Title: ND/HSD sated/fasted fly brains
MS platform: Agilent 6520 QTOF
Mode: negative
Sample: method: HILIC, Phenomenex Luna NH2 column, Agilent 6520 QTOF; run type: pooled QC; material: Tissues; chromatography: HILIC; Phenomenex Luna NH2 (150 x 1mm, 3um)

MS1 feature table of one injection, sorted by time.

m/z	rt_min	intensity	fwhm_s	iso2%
233.923	8.66	8.7e2	18	-
156.949	8.68	1.1e3	33	-
310.902	8.70	8.8e2	6	-
292.888	8.71	1.3e3	65	-
599.318	8.73	2.3e3	12	-
176.928	8.73	1.1e3	33	-
177.039	8.73	8.8e2	17	-
288.910	8.73	8.6e2	6	-
352.087	8.73	7.5e2	10	-
585.339	8.75	1.2e3	12	-
234.919	8.75	8.6e2	7	-
242.078	8.76	1.5e3	33	-
138.941	8.78	1.0e3	33	-
254.960	8.78	8.8e2	4	-
318.095	8.80	1.4e3	24	-
233.046	8.80	1.4e3	9	-
208.069	8.80	1.1e3	10	-
176.981	8.81	1.5e3	13	-
192.901	8.81	9.2e2	14	-
134.971	8.83	8.8e2	10	-
171.006	8.85	1.5e3	26	-
352.077	8.85	8.1e2	5	-
842.592	8.85	7.3e2	12	51
120.038	8.86	1.1e3	19	-
135.030	8.88	8.7e2	6	-
61.989	8.90	1.5e3	17	-
983.998	8.90	9.4e2	21	-
254.956	8.90	8.0e2	28	-
316.116	8.91	2.4e3	38	-
313.930	8.93	7.9e2	16	-
233.042	8.96	1.1e3	12	-
837.537	8.98	8.9e2	9	-
617.269	8.98	8.4e2	10	-
210.914	9.00	1.5e3	9	-
836.539	9.00	1.4e3	9	-
233.046	9.00	9.2e2	7	-
834.523	9.01	9.4e2	8	-
155.947	9.05	1.1e3	5	-
156.952	9.05	9.0e2	7	-
286.908	9.05	8.6e2	12	-
772.545	9.06	2.6e3	11	-
571.286	9.08	2.0e3	13	-
770.532	9.10	1.9e3	11	-
208.933	9.10	1.1e3	8	-
800.546	9.11	8.6e2	12	-
826.496	9.13	1.7e3	13	-
798.529	9.13	7.5e2	11	-
846.483	9.15	9.5e2	15	-
210.917	9.15	7.6e2	17	-
177.038	9.15	7.3e2	6	-
218.021	9.18	1.0e3	38	-
208.067	9.18	8.7e2	8	-
691.973	9.20	2.1e3	4	-
774.542	9.20	1.4e3	13	37
120.041	9.20	9.5e2	6	-
566.240	9.20	7.3e2	10	-
822.466	9.21	2.7e3	14	-
699.496	9.21	1.7e3	12	-
697.479	9.21	1.7e3	15	-
235.180	9.21	1.1e3	32	-
844.476	9.23	1.1e3	15	-
772.518	9.25	2.7e3	14	-
774.527	9.25	1.5e3	13	-
163.038	9.26	1.4e3	24	-
842.461	9.26	9.4e2	29	-
121.029	9.26	8.4e2	45	-
391.749	9.28	9.5e2	10	-
171.137	9.30	1.3e3	122	-
383.118	9.30	8.6e2	22	-
390.743	9.30	7.9e2	4	-
249.026	9.30	7.4e2	6	-
695.464	9.31	1.9e3	13	-
281.247	9.31	1.0e3	20	-
770.502	9.33	2.0e3	13	-
174.021	9.33	1.0e3	8	-
256.234	9.33	7.9e2	46	-
773.523	9.35	9.3e2	13	-
763.527	9.36	1.9e3	16	-
819.441	9.36	1.9e3	18	-
262.071	9.36	9.2e2	10	-
183.014	9.36	8.4e2	28	-
277.215	9.38	8.0e2	16	-
691.432	9.40	1.3e3	12	-
208.070	9.40	1.2e3	44	-
279.233	9.40	8.6e2	22	-
768.479	9.40	8.4e2	15	-
193.054	9.41	1.2e3	38	-
840.440	9.41	1.1e3	17	-
693.448	9.43	2.1e3	14	-
280.026	9.43	8.2e2	33	-
316.117	9.45	9.8e2	16	-
816.424	9.48	2.4e3	14	-
1000.926	9.48	2.2e3	59	-
691.974	9.48	1.6e3	5	-
968.002	9.48	1.5e3	23	-
262.067	9.48	1.0e3	23	-
120.039	9.48	9.5e2	30	-
794.445	9.48	8.1e2	16	-
958.970	9.48	8.0e2	34	-
233.041	9.50	7.8e2	11	-
210.922	9.51	1.1e3	7	-
809.514	9.51	8.9e2	20	-
354.033	9.51	8.5e2	15	-
115.076	9.53	2.4e3	15	-
776.450	9.53	1.7e3	12	-
241.085	9.53	1.2e3	14	-
841.440	9.53	8.0e2	15	-
339.033	9.58	7.6e2	7	-
208.934	9.61	2.2e3	29	-
288.907	9.61	1.2e3	21	-
138.940	9.61	1.1e3	35	-
261.057	9.61	8.9e2	30	-
1030.012	9.61	8.9e2	118	-
121.029	9.61	8.0e2	26	-
188.939	9.61	7.6e2	30	-
192.900	9.63	1.0e3	12	-
325.020	9.63	8.3e2	29	-
286.911	9.65	2.3e3	29	-
728.451	9.65	1.7e3	12	-
192.902	9.65	7.8e2	30	-
253.018	9.65	7.7e2	27	-
234.922	9.66	9.6e2	22	-
325.016	9.66	8.9e2	7	-
156.948	9.68	1.3e3	24	-
155.945	9.68	1.2e3	43	-
286.910	9.70	2.4e3	11	-
233.923	9.70	1.2e3	31	-
336.900	9.70	7.6e2	10	-
204.912	9.70	7.4e2	26	-
61.989	9.70	7.4e2	21	-
483.117	9.71	2.1e3	35	-
728.547	9.71	9.8e2	17	-
336.896	9.71	9.2e2	29	-
177.039	9.71	7.9e2	90	-
210.924	9.73	1.4e3	25	-
173.957	9.80	1.7e3	49	-
728.557	9.81	9.9e2	38	-
138.017	9.81	7.4e2	12	-
134.972	9.85	1.0e3	40	-
539.137	9.88	1.5e3	29	-
292.890	9.88	1.2e3	31	-
285.101	9.88	1.2e3	6	-
285.097	9.90	1.1e3	9	-
243.179	9.91	1.4e3	16	-
341.107	9.93	7.8e2	40	-
193.053	9.95	1.1e3	33	-
176.928	9.96	8.1e2	40	-
628.175	10.01	1.3e3	23	-
79.958	10.01	8.0e2	19	-
310.995	10.01	7.9e2	16	-
335.929	10.01	7.5e2	23	-
163.999	10.03	2.5e3	24	-
285.102	10.03	1.2e3	5	-
417.999	10.06	1.5e3	16	-
273.001	10.06	1.5e3	17	-
181.965	10.06	1.4e3	27	-
208.071	10.06	9.1e2	19	-
521.032	10.08	9.5e2	12	-
272.003	10.10	1.1e3	14	-
319.952	10.10	1.1e3	26	-
433.973	10.10	9.8e2	11	-
543.015	10.11	9.0e2	12	-
292.984	10.11	7.9e2	13	-
297.973	10.13	1.2e3	23	-
376.961	10.13	1.1e3	13	-
414.054	10.13	7.3e2	21	-
375.948	10.15	2.0e3	21	-
241.976	10.15	1.6e3	27	-
742.537	10.15	8.4e2	98	-
182.006	10.15	8.3e2	7	-
235.181	10.15	7.9e2	39	-
183.963	10.16	7.5e2	16	-
292.888	10.21	9.0e2	39	-
258.923	10.23	7.7e2	30	-
877.963	10.23	7.7e2	11	-
891.469	10.25	1.3e3	22	-
180.064	10.26	1.5e3	13	-
265.044	10.26	1.3e3	5	-
208.069	10.26	1.0e3	16	-
691.975	10.26	9.3e2	27	-
889.959	10.26	8.1e2	21	-
249.027	10.28	1.4e3	8	-
176.981	10.31	1.8e3	9	-
140.032	10.31	1.1e3	25	-
210.922	10.31	1.1e3	12	-
233.923	10.31	8.9e2	24	-
258.919	10.35	8.0e2	15	-
228.159	10.35	7.8e2	21	-
204.914	10.36	8.1e2	11	-
877.455	10.38	1.4e3	24	-
131.082	10.38	1.4e3	18	-
875.946	10.38	1.2e3	21	-
174.087	10.38	1.1e3	13	-
184.055	10.40	8.6e2	17	-
254.903	10.40	7.7e2	10	-
74.026	10.41	1.1e3	17	-
285.100	10.41	1.1e3	46	-
176.927	10.41	9.0e2	5	-
876.953	10.43	1.8e3	25	-
258.923	10.43	7.8e2	15	-
